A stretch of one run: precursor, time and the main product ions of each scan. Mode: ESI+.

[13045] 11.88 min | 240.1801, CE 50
60.1144 / 99
168.2276 / 100

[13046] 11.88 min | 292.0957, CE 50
51.4607 / 59
56.8566 / 52
58.9278 / 48
84.4021 / 55
98.3813 / 51
109.0763 / 100
151.5057 / 52
268.4557 / 54

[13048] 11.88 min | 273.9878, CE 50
53.7184 / 100
66.0435 / 98
80.0192 / 92
81.3478 / 92
89.4204 / 96
115.3629 / 87
132.5416 / 98

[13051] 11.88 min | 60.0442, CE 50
42.0338 / 2
43.0178 / 35
45.0661 / 1
60.0443 / 100

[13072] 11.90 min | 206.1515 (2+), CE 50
58.0650 / 34
59.0729 / 2
60.0806 / 10
67.0541 / 2
69.0332 / 2
70.0650 / 18
81.0334 / 1
84.0806 / 37
98.0966 / 2
128.1071 / 3
138.0907 / 5
143.1550 / 2
183.1488 / 5
183.6228 / 2
184.1569 / 8
189.1586 / 2
195.1490 / 3
206.1518 / 100
240.1698 / 2
240.2054 / 1
241.1541 / 14
242.1573 / 2

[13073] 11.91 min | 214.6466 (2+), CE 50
66.2585 / 16
67.0543 / 35
70.0652 / 58
84.0808 / 100
90.0549 / 39
110.0964 / 19
124.0763 / 21
137.6504 / 13
147.6127 / 32
152.0700 / 33
173.3771 / 13
179.1296 / 18
182.9319 / 13
206.1333 / 28
214.6471 / 28
228.1708 / 49
294.2178 / 54
322.2140 / 15
357.2502 / 30
409.0914 / 14

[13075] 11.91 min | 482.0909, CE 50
57.0653 / 35
65.0825 / 33
137.0462 / 100
413.0121 / 32

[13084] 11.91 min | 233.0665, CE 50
55.2455 / 49
59.7584 / 50
97.0284 / 100
106.1957 / 57
121.1864 / 63
128.3455 / 53

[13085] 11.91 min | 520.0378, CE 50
74.7091 / 35
76.8532 / 42
98.6531 / 38
98.6952 / 40
136.9309 / 66
156.5350 / 38
228.4297 / 44
272.9706 / 100

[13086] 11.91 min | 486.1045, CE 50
56.8387 / 77
61.4793 / 91
74.8452 / 77
84.3021 / 77
90.8364 / 79
94.9873 / 69
96.2391 / 86
106.2302 / 84
223.2717 / 80
253.6059 / 100
277.2978 / 100

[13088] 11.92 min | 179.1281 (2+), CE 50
58.0652 / 8
59.0492 / 6
59.0730 / 6
60.0808 / 9
67.0541 / 24
70.0651 / 40
84.0806 / 100
85.0647 / 17
92.0781 / 20
96.0809 / 10
124.0757 / 9
141.1021 / 6
142.0861 / 6
147.6125 / 27
152.0702 / 27
169.0971 / 10
179.1285 / 44
183.1483 / 16
228.1700 / 46
229.1537 / 28
254.1864 / 6
340.2226 / 11

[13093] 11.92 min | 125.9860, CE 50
84.9595 / 38
108.0449 / 100
123.8960 / 25

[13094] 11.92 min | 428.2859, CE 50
51.0697 / 26
70.0651 / 100
72.0809 / 27
82.0265 / 27
213.1206 / 25
272.9706 / 42
293.2464 / 26
327.0744 / 32
342.2576 / 26
428.2849 / 76

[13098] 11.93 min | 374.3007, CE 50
60.6330 / 100
151.7148 / 82
345.1563 / 96

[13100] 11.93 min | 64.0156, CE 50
41.0335 / 89
41.0427 / 88
43.9557 / 85
48.6930 / 95
56.5012 / 100
57.1077 / 96

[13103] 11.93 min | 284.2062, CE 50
53.4402 / 91
60.6755 / 87
70.3174 / 79
113.4465 / 83
119.0489 / 88
164.3093 / 100
187.3678 / 88

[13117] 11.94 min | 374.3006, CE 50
53.2179 / 71
76.1450 / 72
80.4411 / 66
110.0137 / 79
128.9006 / 73
323.8023 / 100

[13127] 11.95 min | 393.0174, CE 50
55.0342 / 42
142.9479 / 100
181.0091 / 74
207.0309 / 32
233.7443 / 34
256.9803 / 45
265.0847 / 34
309.0966 / 35
322.2498 / 82

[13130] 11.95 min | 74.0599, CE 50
46.0650 / 100
74.0601 / 10

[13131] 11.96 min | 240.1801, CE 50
60.6590 / 87
63.1183 / 80
63.6690 / 79
67.1331 / 97
79.9629 / 92
83.1010 / 100

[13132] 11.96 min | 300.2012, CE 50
53.5814 / 100
72.6852 / 97

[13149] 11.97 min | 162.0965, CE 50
52.9020 / 8
87.0741 / 11
115.0880 / 100
162.0965 / 9

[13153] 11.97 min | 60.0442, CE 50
42.0337 / 2
43.0178 / 33
60.0443 / 100

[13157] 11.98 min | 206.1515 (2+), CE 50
52.4161 / 1
58.0650 / 32
59.0728 / 2
60.0806 / 9
70.0650 / 15
84.0806 / 34
85.0647 / 2
104.9564 / 2
126.0915 / 2
128.1069 / 3
138.0908 / 3
143.3292 / 1
183.1496 / 3
184.1570 / 7
188.4902 / 1
189.0285 / 1
206.1517 / 100
238.4778 / 1
241.1541 / 10
401.8791 / 1

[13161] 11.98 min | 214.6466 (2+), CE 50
53.1411 / 62
84.0807 / 100
100.1601 / 76
112.2537 / 62
139.3304 / 73
166.7276 / 76
176.7241 / 69
200.9480 / 75
324.7334 / 73

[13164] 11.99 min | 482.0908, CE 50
61.8729 / 76
74.4534 / 72
114.1930 / 91
157.3762 / 100
184.1490 / 87

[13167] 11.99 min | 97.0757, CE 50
66.4407 / 9
97.0760 / 100

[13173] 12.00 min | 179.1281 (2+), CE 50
54.8586 / 14
67.0543 / 30
70.0649 / 57
75.7035 / 11
84.0807 / 100
85.0648 / 17
92.0785 / 32
97.2401 / 11
134.2993 / 12
134.3131 / 13
138.9313 / 12
147.6115 / 21
152.0707 / 30
169.0976 / 16
179.1292 / 52
183.1483 / 22
188.0722 / 12
228.1712 / 39
229.1555 / 27
263.8629 / 14
270.9817 / 13
340.2236 / 22

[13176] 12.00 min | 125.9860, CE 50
48.5485 / 20
65.5343 / 21
80.0492 / 27
80.8658 / 24
86.3326 / 20
108.0443 / 100

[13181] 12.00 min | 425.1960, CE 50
107.8648 / 72
219.0700 / 73
235.0654 / 95
278.1446 / 100

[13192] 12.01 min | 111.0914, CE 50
70.0650 / 22
111.0915 / 100

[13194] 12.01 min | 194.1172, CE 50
58.0649 / 31
65.9396 / 8
107.0494 / 26
135.0439 / 100
194.1174 / 54

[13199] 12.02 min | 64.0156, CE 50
42.5415 / 96
45.8091 / 85
47.9916 / 88
48.8595 / 92
53.5677 / 100
56.6899 / 78

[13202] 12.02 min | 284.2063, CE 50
56.0479 / 75
63.9940 / 74
147.8430 / 82
230.9825 / 100

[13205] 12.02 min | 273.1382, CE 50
51.9788 / 79
58.0122 / 93
62.9584 / 74
64.9189 / 87
69.9580 / 77
84.9814 / 87
86.0487 / 92
91.0216 / 78
96.9596 / 85
99.1204 / 94
99.1291 / 80
129.0595 / 96
144.8490 / 83
152.1262 / 72
160.0020 / 67
165.1984 / 77
170.1825 / 72
180.0807 / 97
221.0217 / 79
251.1310 / 100
258.1218 / 73
266.0623 / 77

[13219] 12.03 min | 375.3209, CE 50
62.3790 / 100
73.3992 / 94
115.4362 / 91
269.4269 / 91
322.6052 / 100

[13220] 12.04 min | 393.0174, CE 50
96.0874 / 37
142.9483 / 44
157.8235 / 36
268.8171 / 40
315.0696 / 45
322.2526 / 100
379.2832 / 39

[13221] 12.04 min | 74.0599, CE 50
46.0650 / 100
74.0602 / 11

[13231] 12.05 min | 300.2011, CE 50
94.3069 / 100
121.3769 / 78

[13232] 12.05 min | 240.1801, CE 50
50.9363 / 97
54.1049 / 90
55.1512 / 97
63.7468 / 99
68.9730 / 100
72.9516 / 97
97.8020 / 94

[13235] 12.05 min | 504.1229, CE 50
95.0241 / 31
110.0716 / 100
156.0765 / 77
203.9085 / 31
311.0191 / 27

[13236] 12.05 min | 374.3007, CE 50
92.2491 / 90
119.3435 / 83
150.5421 / 100
244.7240 / 90

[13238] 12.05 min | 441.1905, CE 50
51.6633 / 74
127.0324 / 100
179.3814 / 85

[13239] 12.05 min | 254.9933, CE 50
155.9971 / 100
183.0085 / 52
183.1435 / 50
187.9564 / 49

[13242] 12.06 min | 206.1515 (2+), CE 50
51.1989 / 2
58.0650 / 30
60.0807 / 12
63.5605 / 2
70.0650 / 16
84.0806 / 31
92.7702 / 2
115.8259 / 2
138.0911 / 4
183.1489 / 4
184.1576 / 5
190.9541 / 2
198.4207 / 2
206.1516 / 100
240.1722 / 2
241.1532 / 12
262.1099 / 2
354.2384 / 3

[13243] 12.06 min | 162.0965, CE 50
86.0659 / 3
87.0737 / 12
98.0614 / 7
100.0769 / 8
115.0879 / 100
162.0968 / 17

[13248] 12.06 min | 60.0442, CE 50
42.0337 / 2
43.0177 / 38
47.8740 / 1
51.7969 / 1
60.0443 / 100

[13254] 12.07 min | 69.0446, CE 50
54.8956 / 11
69.0446 / 100

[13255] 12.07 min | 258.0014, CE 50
75.2001 / 33
83.0603 / 59
168.0073 / 100
222.1209 / 35

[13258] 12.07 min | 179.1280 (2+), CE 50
52.2069 / 28
52.7696 / 27
55.5938 / 26
70.0652 / 55
72.5968 / 35
78.3434 / 33
84.0808 / 100
88.0207 / 30
92.0785 / 35
96.8582 / 25
102.9780 / 31
107.1285 / 29
147.9190 / 30
147.9358 / 30
152.0706 / 38
207.1487 / 33
228.1715 / 40
229.1559 / 33

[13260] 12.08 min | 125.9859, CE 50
48.0429 / 27
54.8984 / 27
80.0496 / 53
84.9600 / 44
108.0444 / 100

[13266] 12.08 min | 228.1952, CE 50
60.8153 / 100

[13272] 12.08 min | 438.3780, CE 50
95.0434 / 100
183.5007 / 87
184.6036 / 81

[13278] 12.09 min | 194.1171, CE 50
58.0651 / 28
107.0490 / 27
135.0441 / 100
181.8300 / 7
194.1173 / 50

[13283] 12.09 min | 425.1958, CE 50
52.4211 / 55
62.3901 / 48
94.4832 / 53
95.0604 / 66
171.4286 / 42
219.0687 / 100
316.6514 / 42
377.9178 / 50

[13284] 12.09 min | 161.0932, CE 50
44.9359 / 14
79.9702 / 15
114.0845 / 100
115.0881 / 33
140.8911 / 16

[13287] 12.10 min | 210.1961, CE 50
53.2119 / 100
57.2796 / 74
60.4949 / 89
76.8275 / 77
79.3939 / 86
94.4761 / 85
94.5061 / 77
133.5015 / 80

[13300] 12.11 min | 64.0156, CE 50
43.5972 / 100
55.5883 / 80

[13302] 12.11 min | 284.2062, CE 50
105.3945 / 100
114.7799 / 96
167.7862 / 90
190.6889 / 98

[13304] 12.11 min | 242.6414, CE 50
58.0651 / 53
84.0810 / 100
86.9758 / 30
88.0392 / 41
240.1706 / 58

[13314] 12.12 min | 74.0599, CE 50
46.0650 / 100
74.0600 / 9

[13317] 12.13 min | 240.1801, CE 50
50.0319 / 75
121.0088 / 86
128.9622 / 83
222.2699 / 100

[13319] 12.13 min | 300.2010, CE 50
75.8737 / 92
125.0946 / 100
170.4312 / 97
214.6216 / 98

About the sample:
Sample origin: Homo sapiens (uninfected)
Instrument: Thermo Orbitrap Exploris 240
Sample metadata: dose: 41 µM; time: 8 h; health: uninfected; material: red blood cells; chromatography: HILIC; Atlantis Premier BEH Z-HILIC (100 x 2.1mm, 1.7um)
Study: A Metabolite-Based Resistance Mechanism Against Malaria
